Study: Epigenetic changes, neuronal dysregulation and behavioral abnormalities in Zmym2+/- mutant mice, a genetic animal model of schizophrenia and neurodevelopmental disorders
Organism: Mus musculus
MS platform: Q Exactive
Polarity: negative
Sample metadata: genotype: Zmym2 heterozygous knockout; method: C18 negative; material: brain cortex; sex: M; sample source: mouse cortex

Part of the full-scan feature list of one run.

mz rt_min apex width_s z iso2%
136.999 17.19 4.8e5 7 1 -
157.052 17.19 4.2e5 3 - -
150.013 17.19 4.1e5 5 - -
172.063 17.19 3.8e5 4 - -
120.057 17.19 3.5e5 3 - -
213.089 17.19 2.9e5 2 - -
156.012 17.19 3.1e5 4 - -
107.036 17.20 7.2e5 2 - -
136.891 17.21 1.3e6 6 - -
473.282 17.21 3.2e5 3 - -
138.970 17.22 6.0e5 16 - -
133.999 17.23 1.7e6 2 - -
110.007 17.23 8.4e5 1 - -
122.976 17.25 6.8e5 6 - -
133.999 17.27 2.0e6 3 - -
149.989 17.27 6.3e5 4 - -
107.036 17.27 3.8e5 1 - -
136.999 17.30 3.3e5 2 - -
146.011 17.30 1.1e6 4 - -
136.891 17.30 1.0e6 2 - -
131.036 17.30 9.4e5 1 - -
145.052 17.30 6.9e5 1 - -
83.025 17.30 5.0e5 2 - -
133.052 17.30 3.7e5 1 - -
136.891 17.33 1.0e6 2 - -
133.999 17.33 1.9e6 2 - -
131.036 17.33 1.4e6 1 - -
145.052 17.33 9.6e5 1 - -
90.009 17.33 7.0e5 1 - -
130.041 17.33 5.8e5 2 - -
157.052 17.33 5.3e5 1 - -
133.052 17.33 4.7e5 2 - -
172.062 17.33 3.8e5 2 - -
116.025 17.33 3.7e5 1 - -
92.025 17.33 3.6e5 1 - -
118.041 17.33 3.5e5 1 - -
132.057 17.33 3.3e5 2 - -
171.067 17.33 3.0e5 2 - -
91.030 17.33 2.8e5 1 - -
107.036 17.34 1.4e6 1 - -
136.999 17.34 3.9e5 10 - -
120.057 17.34 3.3e5 2 - -
150.991 17.34 1.3e6 7 1 -
158.939 17.34 1.0e6 24 - -
122.976 17.34 6.5e5 11 - -
141.017 17.35 6.6e5 61 1 -
139.015 17.36 4.1e5 27 - -
131.036 17.37 1.7e6 1 - -
130.041 17.37 6.2e5 1 - -
157.052 17.37 4.7e5 1 - -
213.089 17.37 3.0e5 1 - -
146.011 17.39 1.3e6 5 - -
110.007 17.39 1.0e6 4 - -
465.303 17.40 5.3e5 10 1 -
150.013 17.40 2.9e5 1 - -
133.999 17.42 2.0e6 1 - -
146.011 17.42 1.1e6 6 - -
150.004 17.42 3.1e5 2 - -
136.891 17.45 1.1e6 1 - -
133.999 17.47 1.9e6 3 - -
136.891 17.48 1.4e6 1 - -
149.976 17.48 3.8e5 3 - -
150.014 17.48 3.4e5 2 - -
146.011 17.51 8.6e5 2 - -
110.007 17.51 7.9e5 3 - -
131.036 17.52 9.9e5 1 1 -
107.036 17.52 5.6e5 2 - -
130.041 17.52 3.7e5 1 - -
145.052 17.52 3.1e5 1 - -
149.988 17.54 6.5e5 12 - -
149.988 17.55 6.6e5 5 - -
133.999 17.55 2.0e6 2 - -
136.891 17.55 1.1e6 3 - -
146.011 17.56 1.1e6 4 - -
110.007 17.56 1.0e6 1 - -
158.939 17.56 7.3e5 18 - -
121.029 17.56 4.4e5 42 - -
149.975 17.56 3.0e5 1 - -
131.036 17.57 5.1e5 2 - -
133.999 17.58 1.7e6 2 - -
136.999 17.58 3.5e5 25 - -
397.331 17.58 3.5e5 4 1 -
107.036 17.59 1.6e6 1 - -
131.036 17.59 1.4e6 1 1 -
145.052 17.59 8.0e5 2 - -
90.009 17.59 6.4e5 1 - -
130.041 17.59 4.7e5 2 - -
133.052 17.59 4.2e5 2 - -
172.062 17.59 3.5e5 2 - -
157.052 17.59 3.4e5 2 - -
132.057 17.59 3.2e5 2 - -
136.891 17.60 1.3e6 3 - -
133.999 17.61 1.9e6 3 - -
136.891 17.62 1.1e6 3 - -
149.989 17.62 6.5e5 5 - -
145.052 17.62 3.8e5 1 - -
120.057 17.62 3.3e5 2 - -
133.999 17.67 1.6e6 3 - -
110.007 17.67 7.3e5 3 1 -
625.514 17.68 1.3e6 10 1 -
136.891 17.68 1.0e6 3 - -
598.495 17.68 3.4e5 7 1 28
622.540 17.68 5.0e5 9 1 13
133.999 17.70 1.7e6 2 - -
146.011 17.70 9.2e5 2 - -
110.008 17.72 4.6e5 2 - -
136.891 17.73 1.1e6 2 - -
116.928 17.73 9.8e5 2 - -
149.989 17.73 8.1e5 6 - -
107.036 17.74 7.1e5 1 - -
83.025 17.74 6.3e5 2 - -
132.057 17.75 2.9e5 2 - -
131.036 17.75 1.5e6 1 1 -
107.036 17.75 1.2e6 1 - -
146.011 17.75 1.1e6 3 - -
116.928 17.75 9.4e5 2 - -
145.052 17.75 8.7e5 1 - -
130.041 17.75 6.2e5 1 - -
157.052 17.75 5.0e5 1 - -
90.009 17.75 4.3e5 1 - -
172.062 17.75 3.9e5 1 - -
120.057 17.75 3.7e5 2 - -
171.067 17.75 3.4e5 1 - -
118.041 17.75 3.3e5 1 - -
213.089 17.75 3.0e5 1 - -
133.999 17.76 1.9e6 3 - -
146.011 17.77 1.1e6 12 - -
311.295 17.78 2.7e6 4 1 2
150.991 17.78 1.0e6 24 - -
110.007 17.78 9.7e5 8 - -
149.988 17.78 8.1e5 7 - -
133.052 17.78 5.1e5 1 - -
136.891 17.79 1.1e6 5 - -
116.928 17.79 9.9e5 9 - -
133.999 17.80 1.7e6 2 - -
149.989 17.80 6.0e5 6 - -
107.036 17.80 8.8e5 1 - -
131.036 17.81 1.3e6 1 1 -
145.052 17.81 8.1e5 1 - -
90.009 17.81 6.4e5 1 - -
107.044 17.81 5.9e5 2 - -
130.041 17.81 5.2e5 1 - -
116.025 17.81 4.1e5 1 - -
133.052 17.81 3.6e5 2 - -
157.052 17.81 3.1e5 1 - -
133.999 17.82 1.6e6 2 - -
337.311 17.84 1.9e6 4 1 -
90.009 17.85 8.1e5 2 - -
130.041 17.85 4.0e5 2 - -
107.036 17.86 9.0e5 2 1 -
145.052 17.87 7.6e5 2 - -
107.044 17.87 5.5e5 2 - -
131.036 17.87 1.2e6 2 1 -
116.025 17.87 3.7e5 2 - -
157.052 17.87 3.7e5 2 - -
172.063 17.87 2.9e5 2 - -
149.988 17.89 6.2e5 6 - -
134.894 17.89 2.8e6 3 - -
133.999 17.89 1.6e6 3 - -
149.988 17.90 5.8e5 7 - -
133.999 17.91 1.5e6 1 - -
131.036 17.91 6.8e5 1 - -
110.008 17.92 4.9e5 2 - -
107.036 17.93 5.4e5 1 - -
136.891 17.96 1.1e6 8 - -
133.999 17.97 1.8e6 4 - -
150.991 17.97 9.5e5 14 - -
110.007 17.97 8.7e5 4 - -
149.988 17.97 7.0e5 7 - -
131.036 17.98 5.9e5 3 1 -
116.928 17.99 8.0e5 6 - -
149.989 17.99 7.4e5 3 - -
135.894 17.99 3.6e5 4 - -
146.011 18.00 9.9e5 1 - -
110.007 18.00 7.8e5 2 - -
83.025 18.01 6.1e5 2 - -
131.036 18.01 6.1e5 1 - -
145.052 18.01 4.7e5 2 - -
133.999 18.04 1.9e6 2 - -
107.036 18.04 4.4e5 1 - -
136.999 18.04 3.4e5 8 - -
131.036 18.04 3.4e5 2 - -
136.891 18.04 1.1e6 4 - -
146.011 18.04 1.0e6 4 - -
110.007 18.04 8.9e5 4 1 4
149.988 18.04 5.8e5 5 - -
133.999 18.05 1.4e6 1 - -
136.891 18.05 9.7e5 3 - -
130.041 18.06 3.4e5 1 - -
106.041 18.07 2.9e6 1 - -
107.036 18.09 9.1e5 1 - -
145.052 18.09 6.6e5 1 - -
130.041 18.09 4.1e5 1 - -
131.036 18.09 8.8e5 1 - -
133.999 18.10 1.6e6 4 - -
136.891 18.11 9.9e5 6 - -
83.025 18.11 5.9e5 3 1 -
107.036 18.13 1.4e6 1 1 -
145.052 18.13 8.2e5 1 - -
130.041 18.13 4.9e5 2 1 22
172.062 18.13 3.8e5 2 - -
157.052 18.13 3.6e5 2 - -
90.009 18.13 3.6e5 1 - -
120.057 18.13 3.5e5 2 1 -
133.052 18.13 3.4e5 2 1 -
133.999 18.15 1.9e6 1 - -
110.007 18.15 9.7e5 4 - -
149.989 18.15 7.8e5 1 - -
149.988 18.15 7.3e5 2 - -
146.011 18.15 1.1e6 6 - -
83.025 18.16 6.8e5 2 - -
145.052 18.19 3.6e5 1 - -
136.891 18.24 1.1e6 3 - -
149.988 18.24 6.6e5 6 - -
136.891 18.26 1.2e6 2 - -
149.988 18.26 8.1e5 8 - -
116.928 18.26 7.4e5 15 - -
133.999 18.26 2.0e6 2 - -
110.007 18.26 9.8e5 3 1 -
146.011 18.27 1.1e6 9 - -
158.939 18.27 5.3e5 27 - -
136.999 18.27 3.8e5 40 - -
133.052 18.27 3.0e5 3 - -
121.029 18.27 4.9e5 11 - -
135.895 18.27 4.1e5 12 - -
150.991 18.28 1.1e6 15 - -
110.008 18.29 6.0e5 3 - -
141.018 18.29 3.4e5 2 - -
131.036 18.30 1.1e6 1 - -
107.036 18.30 1.1e6 2 - -
136.891 18.30 1.1e6 3 - -
130.041 18.30 3.9e5 1 - -
157.052 18.30 3.2e5 1 - -
107.036 18.32 1.9e6 1 1 -
131.036 18.32 1.5e6 1 1 -
145.052 18.32 1.1e6 2 - -
83.025 18.32 9.5e5 1 - -
133.052 18.32 5.1e5 1 - -
130.041 18.32 5.1e5 1 - -
90.009 18.32 4.5e5 1 - -
172.063 18.32 4.1e5 1 - -
120.057 18.32 4.0e5 1 - -
92.025 18.32 3.6e5 2 - -
118.041 18.32 3.5e5 1 - -
157.052 18.32 3.5e5 1 - -
132.057 18.32 3.4e5 1 - -
145.052 18.34 9.1e5 1 - -
107.044 18.34 6.8e5 1 - -
130.041 18.34 5.5e5 1 - -
157.052 18.34 4.1e5 1 - -
116.025 18.34 3.8e5 2 - -
172.063 18.34 3.5e5 1 - -
150.991 18.35 9.3e5 2 - -
107.036 18.35 7.6e5 1 - -
136.891 18.36 1.2e6 2 - -
149.988 18.36 7.5e5 5 - -
150.002 18.36 5.6e5 1 - -
110.008 18.39 5.8e5 3 - -
106.041 18.42 2.3e6 1 - -
133.999 18.43 2.1e6 10 - -
150.991 18.43 1.0e6 5 - -
141.017 18.43 7.5e5 28 - -
136.891 18.45 1.6e6 6 - -
110.007 18.45 1.1e6 8 - -
146.966 18.45 7.8e5 50 - -
89.024 18.45 7.0e5 14 - -
121.029 18.45 6.8e5 7 - -
135.895 18.45 5.6e5 6 - -
146.011 18.46 1.3e6 10 - -
83.025 18.46 6.7e5 2 - -
131.036 18.46 5.5e5 3 1 4
150.991 18.46 1.2e6 7 1 -
107.036 18.46 7.3e5 3 - -
145.052 18.46 3.9e5 4 1 -
130.041 18.47 4.3e5 1 1 15
141.020 18.47 3.3e5 1 - -
157.052 18.47 2.9e5 2 - -
116.025 18.47 2.9e5 1 - -
107.036 18.53 8.3e5 2 1 11
145.052 18.53 4.7e5 2 - -
133.052 18.53 2.9e5 2 - -
135.895 18.55 4.6e5 24 - -
133.999 18.55 2.3e6 7 - -
110.008 18.55 1.1e6 5 - -
149.988 18.55 8.4e5 8 - -
89.024 18.55 6.9e5 11 - -
139.015 18.55 4.9e5 67 1 -
325.311 18.55 2.9e5 4 1 -
136.891 18.59 9.6e5 5 - -
146.011 18.62 1.2e6 1 - -
150.013 18.62 2.8e5 2 - -
150.991 18.62 9.3e5 13 - -
121.029 18.62 4.5e5 5 - -
107.036 18.64 1.2e6 1 1 -
131.036 18.64 9.7e5 1 1 -
145.052 18.64 5.8e5 1 - -
133.052 18.64 3.0e5 1 - -
149.989 18.64 5.9e5 2 - -
133.999 18.66 1.8e6 6 - -
149.989 18.66 7.2e5 1 - -
146.011 18.66 9.6e5 7 - -
110.007 18.68 7.6e5 2 - -
83.025 18.69 5.5e5 3 - -
107.036 18.70 1.1e6 2 1 -
131.036 18.70 1.0e6 1 - -
145.052 18.70 5.9e5 2 - -
90.009 18.70 4.3e5 1 - -
149.988 18.70 6.0e5 4 - -
130.041 18.70 5.6e5 2 - -
157.052 18.70 4.8e5 2 - -
172.063 18.70 3.4e5 2 - -
120.057 18.70 3.1e5 2 - -
136.891 18.72 8.2e5 1 - -
133.999 18.72 1.5e6 2 - -
110.007 18.72 7.8e5 7 - -
133.999 18.76 1.4e6 1 - -
136.891 18.78 9.0e5 3 - -
136.891 18.81 1.1e6 9 - -
149.988 18.81 7.3e5 11 - -
149.989 18.81 5.9e5 6 - -
146.011 18.81 1.0e6 4 - -
131.036 18.81 3.8e5 3 - -
133.999 18.82 1.8e6 3 - -
131.036 18.83 2.1e6 1 - -
107.036 18.83 1.8e6 1 1 6
145.052 18.83 1.2e6 2 - -
90.009 18.83 9.5e5 1 - -
83.025 18.83 8.0e5 3 - -
130.041 18.83 7.3e5 1 - -
157.052 18.83 6.0e5 1 - -
116.025 18.83 5.8e5 1 - -
133.052 18.83 5.2e5 1 - -
118.041 18.83 4.2e5 1 - -
172.063 18.83 4.2e5 1 - -
92.025 18.83 4.1e5 1 - -
91.030 18.83 4.1e5 1 - -
120.057 18.83 3.7e5 1 - -
132.057 18.83 3.6e5 1 - -
117.020 18.83 2.9e5 1 - -
133.999 18.84 2.0e6 2 - -
150.991 18.84 9.8e5 29 - -
110.007 18.84 9.1e5 6 - -
106.041 18.86 2.8e6 1 - -
149.989 18.89 4.7e5 1 - -
107.036 18.89 6.4e5 1 - -
145.052 18.89 5.9e5 1 - -
116.025 18.89 4.0e5 1 - -
130.041 18.89 4.0e5 1 - -
157.052 18.89 3.0e5 1 - -
110.008 18.91 6.3e5 3 - -
149.988 18.91 5.4e5 6 - -
106.041 18.93 2.0e6 1 - -
149.989 18.94 5.6e5 5 - -
130.041 18.95 3.7e5 2 - -
134.894 18.98 2.8e6 7 - -
136.891 18.98 8.3e5 4 - -
131.036 18.98 1.8e6 1 1 -
133.999 18.98 1.5e6 3 - -
107.036 18.98 1.5e6 1 1 7
145.052 18.98 1.1e6 1 - -
90.009 18.98 1.1e6 1 - -
83.025 18.98 7.9e5 3 1 -
107.044 18.98 7.8e5 2 - -
130.041 18.98 6.8e5 1 - -
157.052 18.98 5.0e5 2 - -
116.025 18.98 5.0e5 1 - -
120.057 18.98 4.2e5 2 - -
91.030 18.98 4.1e5 1 - -
133.052 18.98 4.1e5 2 - -
172.062 18.98 3.9e5 2 - -
118.041 18.98 3.8e5 1 - -
132.057 18.98 3.6e5 2 - -
92.025 18.98 3.6e5 2 - -
214.070 18.99 3.0e5 3 - -
83.025 19.00 6.2e5 2 - -
149.988 19.00 5.6e5 8 - -
146.011 19.00 1.1e6 21 - -
110.007 19.00 7.4e5 2 1 -
110.007 19.03 6.7e5 3 - -
149.988 19.04 4.9e5 3 - -
136.891 19.04 8.3e5 2 - -
141.017 19.04 5.9e5 9 - -
121.029 19.04 5.4e5 24 - -
149.988 19.05 6.0e5 6 - -
131.036 19.05 1.2e6 1 1 -
145.052 19.05 8.1e5 1 - -
107.036 19.05 8.0e5 1 - -
110.007 19.05 6.2e5 3 - -
90.009 19.05 6.0e5 1 - -
130.041 19.05 4.7e5 1 - -
157.052 19.05 3.5e5 1 - -
172.062 19.05 3.3e5 1 - -
116.025 19.05 3.0e5 1 - -
120.057 19.05 2.8e5 1 - -
133.999 19.06 1.6e6 4 - -
133.999 19.07 1.5e6 2 - -
136.891 19.09 7.2e5 3 - -
133.999 19.11 1.4e6 1 - -
131.036 19.12 2.3e6 1 1 -
107.036 19.12 1.1e6 1 - -
